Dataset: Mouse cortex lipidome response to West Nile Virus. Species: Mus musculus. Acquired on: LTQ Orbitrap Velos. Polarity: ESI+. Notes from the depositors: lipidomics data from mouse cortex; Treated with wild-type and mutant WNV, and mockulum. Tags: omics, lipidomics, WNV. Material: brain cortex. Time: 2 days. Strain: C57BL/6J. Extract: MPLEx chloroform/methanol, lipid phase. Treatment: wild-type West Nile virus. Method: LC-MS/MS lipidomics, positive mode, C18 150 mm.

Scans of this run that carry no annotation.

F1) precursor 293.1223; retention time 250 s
109.098(445)
123.163(590)
136.947(7797)
142.088(477)
169.171(579)
190.970(503)
193.233(1896)
197.132(865)
201.162(793)
202.089(628)
203.073(447)
219.130(901)
222.059(598)
233.109(782)
235.152(475)
240.203(1297)
249.179(876)
257.301(1938)
258.167(752)
261.099(891)
275.191(9999)
276.267(2168)

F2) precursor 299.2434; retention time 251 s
131.006(2585)
133.064(2517)
134.121(2948)
171.119(2739)
180.094(2722)
201.091(3166)
214.007(3171)
219.170(3199)
239.111(3179)
281.190(9547)
282.207(9999)

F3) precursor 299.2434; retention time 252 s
157.047(1330)
162.917(1028)
181.133(699)
183.058(518)
199.041(3654)
206.052(668)
209.187(518)
211.096(1509)
221.089(832)
236.044(796)
237.045(502)
239.047(685)
241.131(5454)
253.159(718)
254.218(1389)
257.159(986)
264.248(963)
267.169(3315)
271.108(665)
281.199(4450)
282.187(9999)
283.065(494)

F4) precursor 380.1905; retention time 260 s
136.973(305)
143.097(325)
179.093(443)
195.063(1611)
202.194(261)
233.112(243)
248.056(420)
251.148(239)
265.037(220)
275.124(3615)
281.250(455)
295.056(281)
301.084(297)
317.237(2018)
334.275(433)
335.143(1631)
336.257(651)
344.688(249)
345.353(756)
348.317(296)
362.146(9999)
363.104(2907)

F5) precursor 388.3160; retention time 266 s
138.115(425)
163.083(596)
221.174(1025)
239.290(405)
249.039(498)
263.142(480)
284.082(550)
285.062(550)
303.235(599)
307.154(1032)
312.362(451)
325.238(2651)
328.373(440)
330.297(9999)
331.261(763)
343.268(4426)
345.134(422)
350.288(439)
352.278(1231)
356.201(772)
370.214(5307)
371.255(4621)

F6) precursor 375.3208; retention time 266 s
113.025(1281)
128.954(3640)
133.098(1383)
141.028(1376)
145.021(1222)
155.107(2653)
165.073(2783)
171.150(1970)
172.133(5547)
216.095(2504)
217.097(1789)
233.083(5153)
234.087(8699)
235.079(4578)
249.109(2549)
256.130(1669)
257.132(3303)
270.243(2419)
277.214(1989)
289.163(2567)
296.110(1258)
307.172(9999)

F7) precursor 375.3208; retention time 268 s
155.093(206)
172.098(9999)
208.986(270)
212.150(2472)
216.118(217)
217.035(304)
249.244(214)
257.161(370)
270.180(273)
290.174(229)
294.240(5117)
305.333(818)
307.251(1249)
310.817(238)
312.202(5214)
319.106(233)
321.301(364)
330.317(1058)
339.246(367)
357.231(1777)
358.202(315)

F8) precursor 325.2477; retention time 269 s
255.121(873)
262.185(632)
272.151(2937)
273.127(1916)
290.181(9999)
291.138(1306)
307.215(4326)
308.205(7543)
309.075(213)

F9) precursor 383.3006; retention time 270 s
248.054(1359)
253.146(229)
325.212(9999)
337.685(311)
339.057(202)
349.133(3286)
351.318(247)
365.244(2500)
366.338(701)

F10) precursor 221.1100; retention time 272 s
90.115(1688)
137.119(965)
141.938(840)
157.165(478)
161.003(2198)
165.214(1457)
173.103(421)
203.134(9999)
203.960(773)

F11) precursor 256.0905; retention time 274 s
153.134(310)
154.018(217)
179.094(521)
184.195(200)
195.091(229)
196.145(420)
197.021(380)
206.025(242)
207.024(493)
211.019(799)
220.053(629)
221.060(281)
224.862(3613)
225.940(236)
237.129(1128)
238.051(9999)
239.107(2262)

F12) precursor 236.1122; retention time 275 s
93.963(806)
123.964(1327)
152.026(3893)
159.065(6080)
165.974(2917)
194.073(4895)
205.041(2682)
208.090(1747)
213.008(4016)
218.072(9999)
218.153(2245)
219.075(1567)
221.059(1647)
222.114(1148)

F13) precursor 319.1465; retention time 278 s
72.079(589)
123.152(1279)
124.142(603)
163.024(612)
181.172(742)
189.077(1045)
209.147(670)
212.253(854)
219.103(1122)
222.269(662)
233.111(1490)
235.266(805)
256.115(598)
261.282(1400)
274.136(982)
278.761(1009)
283.342(3359)
287.027(968)
289.034(589)
291.300(879)
301.227(9999)
302.195(3441)

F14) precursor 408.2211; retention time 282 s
97.110(525)
99.083(365)
111.018(818)
123.093(513)
153.001(699)
249.069(371)
276.268(402)
290.026(408)
299.196(365)
322.929(449)
325.199(577)
334.126(793)
345.147(3176)
349.425(709)
350.268(1485)
352.139(444)
363.159(9999)
363.873(754)
373.308(889)
387.420(392)
390.192(7162)
391.249(2049)

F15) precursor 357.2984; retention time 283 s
115.039(2223)
128.954(314)
144.927(269)
159.065(1927)
237.072(550)
275.112(334)
287.004(382)
297.094(9999)
298.097(642)

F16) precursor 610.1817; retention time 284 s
106.866(343)
149.045(5190)
164.923(344)
167.055(1005)
221.084(4997)
225.043(683)
230.750(346)
239.094(2746)
266.997(513)
268.979(561)
281.051(2702)
285.009(9999)
299.061(4528)
326.962(527)
339.034(359)
344.977(1478)
355.069(9208)
400.985(2107)
401.850(405)
415.036(1087)
418.994(1481)
425.325(466)

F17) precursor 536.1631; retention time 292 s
149.044(5449)
167.055(1682)
206.975(237)
221.084(1176)
223.063(885)
225.042(399)
239.094(496)
281.050(6967)
299.061(9999)
341.017(952)
344.975(1907)
359.028(1920)
415.035(4243)
503.111(304)

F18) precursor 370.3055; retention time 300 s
164.029(222)
268.017(410)
284.857(495)
307.181(871)
310.069(319)
312.176(212)
325.258(9999)
328.125(465)
329.075(509)
335.362(309)
352.216(1525)
353.322(2768)
361.829(535)

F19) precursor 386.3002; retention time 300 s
92.060(2947)
128.953(5018)
144.926(2094)
214.956(2523)
220.932(2144)
248.236(2433)
336.922(2665)
350.228(9999)
368.338(5139)

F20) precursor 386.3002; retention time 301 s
88.104(472)
175.094(461)
213.927(817)
242.063(784)
247.249(463)
261.045(493)
288.243(664)
301.004(961)
303.303(518)
310.169(1115)
323.118(5678)
326.160(871)
328.281(1694)
333.111(490)
339.091(454)
341.179(9950)
342.108(690)
348.241(639)
350.296(3147)
368.266(9999)
369.371(5947)
386.297(1788)

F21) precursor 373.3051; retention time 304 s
111.043(605)
128.953(1168)
140.837(615)
151.074(759)
152.995(435)
171.149(1212)
187.096(1821)
200.047(359)
202.779(492)
204.057(1783)
227.132(445)
233.083(9999)
249.113(392)
290.094(1007)

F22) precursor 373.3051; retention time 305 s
187.084(253)
210.106(215)
224.072(459)
226.980(220)
228.250(587)
231.114(307)
233.256(493)
263.100(384)
290.078(271)
292.235(986)
309.124(411)
310.173(2812)
313.150(422)
328.169(9999)
328.771(518)
329.934(393)
332.162(269)
341.092(211)
343.239(282)
355.170(1254)
356.196(784)
357.183(568)

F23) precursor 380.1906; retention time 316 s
141.122(207)
228.971(221)
247.136(210)
275.041(9999)
280.137(227)
317.218(823)
335.200(862)
339.003(206)
348.284(203)
362.214(1632)
363.142(970)

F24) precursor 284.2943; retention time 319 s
95.117(547)
102.128(728)
112.121(460)
129.094(614)
152.080(952)
159.183(410)
163.183(412)
180.205(405)
200.143(531)
206.064(580)
213.213(797)
226.142(593)
229.226(392)
234.116(454)
238.169(877)
239.183(6203)
243.169(375)
247.260(948)
248.284(3046)
249.264(7566)
252.141(2084)
267.298(9999)

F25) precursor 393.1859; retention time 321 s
125.015(228)
128.953(549)
149.023(299)
152.106(220)
155.010(366)
171.149(240)
172.153(213)
205.060(382)
207.057(682)
233.084(1874)
234.087(2181)
375.202(9999)
393.181(694)

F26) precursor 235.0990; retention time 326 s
81.039(863)
119.116(637)
121.111(937)
128.945(460)
139.173(850)
140.083(1526)
151.052(1422)
152.077(2136)
165.194(421)
171.223(517)
175.190(655)
177.218(1667)
189.227(2178)
191.187(1173)
192.029(416)
193.234(1130)
204.090(479)
206.089(8061)
207.148(2531)
208.190(1301)
217.197(9999)
218.211(4235)

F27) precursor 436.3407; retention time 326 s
98.984(9999)
106.866(649)
128.953(1584)
160.187(471)
161.911(468)
210.949(1557)
212.946(1000)
225.224(522)
228.142(489)
233.155(557)
237.281(523)
239.047(533)
246.114(496)
248.082(1684)
257.280(542)
265.111(1051)
266.263(538)
371.226(547)
383.189(536)

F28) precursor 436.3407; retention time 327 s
215.079(208)
265.086(1072)
321.945(326)
323.058(851)
324.019(703)
324.969(738)
326.098(252)
351.046(501)
373.171(1595)
374.332(227)
378.226(277)
391.394(9999)
392.214(234)
404.268(200)
418.130(1621)
419.227(510)

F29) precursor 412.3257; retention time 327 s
90.862(527)
117.091(9999)
122.111(536)
122.877(632)
128.953(942)
175.132(4111)
233.174(1355)
286.284(556)
323.216(1442)
325.802(572)
348.676(604)
367.270(970)
370.127(1025)
412.325(1477)

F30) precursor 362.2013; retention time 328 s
140.026(236)
140.107(387)
157.133(425)
170.096(817)
206.073(2798)
223.180(875)
262.099(1268)
279.125(9999)
328.146(1080)
345.172(3984)
345.252(668)
362.199(4680)

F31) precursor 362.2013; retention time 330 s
157.134(815)
159.075(698)
206.076(1770)
226.006(361)
232.137(923)
249.113(470)
249.984(447)
265.311(619)
279.087(9196)
299.182(2938)
306.182(410)
315.231(570)
317.195(2925)
318.243(580)
318.936(599)
326.286(873)
330.274(838)
343.251(364)
344.180(1770)
345.126(9999)
346.311(1374)
347.160(423)

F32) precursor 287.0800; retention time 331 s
139.992(221)
145.133(429)
177.027(9999)
181.039(278)
186.963(206)
193.123(392)
197.100(208)
211.194(211)
223.103(399)
224.985(262)
227.261(206)
242.005(464)
243.078(699)
246.025(295)
255.128(695)
259.277(256)
269.165(2422)
270.274(741)

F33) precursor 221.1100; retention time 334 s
105.076(3174)
119.021(472)
146.085(652)
160.844(627)
162.045(1533)
163.152(2500)
165.092(1736)
175.165(2783)
179.176(648)
180.015(1163)
185.143(6259)
193.185(2866)
203.028(9999)
204.187(868)
221.111(5605)

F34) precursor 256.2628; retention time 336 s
124.047(561)
129.126(878)
149.175(530)
156.067(519)
158.946(7351)
168.180(409)
172.189(740)
184.145(368)
185.021(475)
195.089(409)
196.137(924)
197.009(1296)
198.214(494)
211.183(442)
213.029(519)
220.137(1522)
221.088(1492)
224.224(1517)
225.025(1745)
226.137(532)
238.076(9423)
239.181(9999)

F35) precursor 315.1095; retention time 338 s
136.960(767)
144.068(309)
171.193(948)
174.170(314)
178.972(380)
197.164(487)
199.105(266)
228.974(524)
240.266(310)
241.163(345)
243.151(6713)
255.302(951)
257.275(410)
261.110(369)
269.121(1350)
270.106(914)
283.085(1798)
287.129(226)
287.997(895)
288.706(237)
297.206(9999)
298.032(1027)

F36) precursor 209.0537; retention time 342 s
126.909(2739)
135.125(320)
141.093(487)
143.058(367)
149.100(241)
164.926(288)
167.025(771)
178.991(218)
180.091(709)
181.013(9999)
191.084(2939)

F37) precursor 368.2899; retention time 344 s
128.953(4373)
151.077(1647)
194.114(9999)
224.123(5278)
226.071(1825)
263.155(1620)
324.165(1919)
325.155(1716)
350.220(2258)

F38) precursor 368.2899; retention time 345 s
175.171(784)
181.086(831)
194.061(2783)
224.096(2971)
234.111(921)
238.165(703)
254.154(1048)
263.138(1380)
268.111(1071)
288.246(707)
292.169(698)
295.107(602)
305.145(2341)
309.252(1131)
310.027(2389)
323.309(6020)
327.121(3335)
333.305(2066)
336.283(1424)
350.313(9916)
351.239(9999)
368.292(3466)

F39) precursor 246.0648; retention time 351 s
132.908(568)
134.050(526)
170.092(1413)
174.163(767)
183.050(1272)
200.978(1982)
203.136(1847)
210.192(1070)
217.220(624)
217.920(516)
228.136(3227)
229.071(9999)
246.068(8246)

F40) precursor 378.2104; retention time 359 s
154.174(303)
171.195(518)
173.158(613)
208.018(922)
237.226(235)
249.103(921)
251.055(1643)
292.880(218)
294.146(342)
295.113(8236)
315.265(365)
333.359(395)
360.305(997)
361.212(9999)
378.210(8236)

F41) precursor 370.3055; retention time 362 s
96.085(1182)
100.086(1286)
106.849(1171)
128.953(7289)
129.125(1346)
137.019(1158)
137.045(2427)
168.944(1224)
176.949(1393)
181.028(1197)
183.212(1367)
195.036(9560)
221.110(2739)
328.081(9584)
334.235(9999)
340.004(7724)
356.093(1318)

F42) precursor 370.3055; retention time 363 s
193.101(1000)
212.238(599)
221.198(1163)
249.044(1211)
267.994(808)
280.139(889)
285.023(1658)
289.237(1815)
294.261(2066)
296.353(624)
297.159(1686)
307.256(2661)
312.262(2602)
325.264(9174)
326.337(1120)
328.093(1498)
329.087(1048)
334.339(8339)
335.216(2073)
338.288(1201)
352.250(7201)
353.350(9999)

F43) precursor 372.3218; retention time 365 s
129.020(2023)
130.058(721)
147.153(2049)
148.111(928)
221.083(831)
241.201(910)
242.226(1803)
259.224(4069)
260.174(7157)
277.329(560)
290.084(565)
295.220(2458)
296.351(3335)
309.271(3479)
327.196(8774)
334.359(2187)
337.226(967)
340.270(1170)
354.302(5698)
355.270(2688)
356.079(4177)
372.326(9999)

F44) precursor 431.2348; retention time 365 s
98.984(3398)
119.085(121)
208.953(1167)
210.950(574)
221.111(616)
318.922(72)
320.919(184)
361.026(91)
431.236(9999)

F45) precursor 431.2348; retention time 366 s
208.948(876)
210.956(287)
221.025(437)
318.871(6030)
319.988(272)
320.866(9999)
321.828(225)
395.065(253)
413.156(574)

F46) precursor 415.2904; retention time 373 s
153.001(1571)
215.123(6440)
221.113(2438)
242.194(1229)
255.189(1849)
292.287(1531)
299.160(1127)
310.183(1948)
326.943(1253)
330.214(1462)
341.206(1073)
352.295(3000)
355.194(2044)
357.071(3754)
369.366(1683)
370.195(4787)
371.038(2571)
379.317(2411)
383.375(1310)
387.299(1170)
397.320(9999)
398.379(1834)

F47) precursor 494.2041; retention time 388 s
238.118(9999)
270.099(646)
277.043(553)
318.971(490)
338.308(687)
349.352(485)
358.310(1741)
359.220(536)
376.192(523)
400.371(591)
408.949(462)
431.262(594)
434.201(1043)
436.015(1073)
437.101(771)
447.208(614)
448.397(1505)
449.164(2676)
450.324(663)
476.249(2995)
477.305(3054)
485.579(2262)

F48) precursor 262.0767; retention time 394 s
175.063(214)
176.123(673)
177.131(391)
177.986(9999)
202.122(284)
243.206(354)
244.249(1535)
245.101(926)

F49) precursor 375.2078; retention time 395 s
170.152(881)
172.156(486)
185.188(3607)
210.060(2260)
214.187(779)
221.138(2594)
226.168(1583)
227.136(775)
231.092(532)
261.148(971)
275.224(450)
292.216(3460)
293.172(4680)
310.305(7353)
311.336(1965)
329.102(607)
330.382(2295)
340.378(717)
343.153(1017)
357.311(4215)
358.204(9999)
359.096(552)

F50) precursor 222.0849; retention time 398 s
121.102(3430)
154.013(2513)
177.132(9999)
180.960(3128)
191.096(1976)
194.154(2677)
205.012(2292)

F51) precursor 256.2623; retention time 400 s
110.077(207)
148.875(555)
155.078(278)
164.138(603)
169.165(409)
179.173(750)
183.060(1125)
184.157(1237)
196.185(762)
200.114(1030)
201.173(1176)
202.106(907)
209.115(1985)
211.185(871)
212.006(445)
221.205(357)
227.952(289)
229.232(699)
238.216(9999)
239.189(1289)

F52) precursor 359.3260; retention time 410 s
168.123(410)
185.070(3979)
193.106(458)
210.101(3342)
211.091(1016)
277.291(600)
278.230(3798)
293.279(680)
294.268(2383)
296.189(9999)
311.236(953)
312.271(734)
314.165(1456)
315.063(207)
331.186(302)
341.224(2815)
342.231(4411)

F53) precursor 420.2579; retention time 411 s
127.157(377)
215.030(5976)
248.961(793)
275.146(380)
276.169(751)
293.007(415)
294.111(260)
343.194(1014)
357.150(1442)
374.195(500)
375.208(9999)
383.941(234)
388.259(445)
402.215(3989)
403.116(1141)
411.812(307)

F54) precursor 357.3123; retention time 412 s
113.114(246)
114.992(879)
133.072(299)
158.121(1418)
168.123(476)
171.025(2081)
172.098(4199)
185.147(2174)
189.059(409)
202.120(404)
208.139(858)
222.124(2494)
227.170(316)
245.127(2536)
276.244(511)
292.284(388)
294.143(9999)
303.142(253)
311.662(870)
312.287(5834)
339.203(1891)
340.148(523)

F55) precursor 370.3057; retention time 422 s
111.105(362)
128.955(407)
169.097(279)
328.081(1581)
334.234(9999)

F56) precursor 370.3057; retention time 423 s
211.028(262)
212.090(256)
234.227(212)
243.242(214)
271.221(324)
280.785(233)
284.797(493)
294.206(740)
307.126(1864)
310.101(259)
312.263(933)
325.164(3549)
328.167(879)
329.138(317)
332.184(335)
334.231(9999)
338.193(209)
342.268(314)
350.180(223)
352.251(2130)
353.271(1434)

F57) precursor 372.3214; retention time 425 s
129.026(1177)
147.085(592)
241.215(585)
242.227(1283)
259.193(2154)
260.220(5698)
269.217(651)
284.307(339)
287.124(320)
291.351(588)
294.290(306)
296.178(568)
299.256(653)
309.287(5156)
312.980(465)
326.260(359)
327.240(9999)
334.311(2524)
336.915(310)
354.218(2419)
355.388(2026)
356.147(2685)

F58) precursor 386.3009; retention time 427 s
151.022(446)
223.126(405)
241.114(424)
274.090(442)
275.137(1214)
276.270(9999)
277.075(280)
288.322(326)
293.329(648)
294.248(4453)
305.347(381)
309.206(328)
323.164(7450)
327.270(258)
328.378(425)
339.338(457)
341.101(7821)
342.058(413)
350.022(300)
354.198(527)
368.347(4682)
369.206(2081)

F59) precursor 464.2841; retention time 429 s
111.046(1272)
113.072(3398)
123.110(1379)
152.992(877)
157.034(738)
171.144(1000)
334.221(3437)
335.720(878)
345.655(786)
376.424(895)
383.270(1141)
401.132(1572)
404.246(856)
406.205(1584)
419.230(9999)
420.351(1277)
432.389(1171)
445.028(809)
446.356(7109)
447.183(8041)
448.202(1002)
455.793(3715)

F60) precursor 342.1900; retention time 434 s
95.086(9999)
123.117(6778)
139.903(7394)
143.983(5706)
175.885(8151)
182.843(6071)
187.242(5954)
326.978(6711)

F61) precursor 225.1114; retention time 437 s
95.076(524)
99.029(729)
107.123(2837)
109.889(439)
111.089(932)
112.936(752)
123.083(296)
125.111(594)
137.144(568)
153.011(9608)
161.073(552)
169.028(904)
180.097(393)
183.185(2221)
189.220(4563)
190.096(341)
196.135(530)
197.124(757)
205.950(509)
207.194(7714)
208.066(9999)
209.106(762)

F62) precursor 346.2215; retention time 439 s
113.010(9164)
172.154(350)
200.173(735)
229.181(386)
283.303(275)
292.189(209)
301.141(9999)
327.151(226)
328.224(1659)
329.247(557)

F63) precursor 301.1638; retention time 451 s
113.062(1501)
123.121(1376)
133.164(604)
134.075(559)
159.180(1330)
165.021(3796)
187.233(679)
189.093(766)
199.166(996)
223.081(587)
243.081(4665)
245.171(2104)
255.234(1723)
256.724(3530)
259.161(528)
260.180(873)
265.130(302)
269.249(974)
273.204(649)
283.290(9999)
284.282(1907)
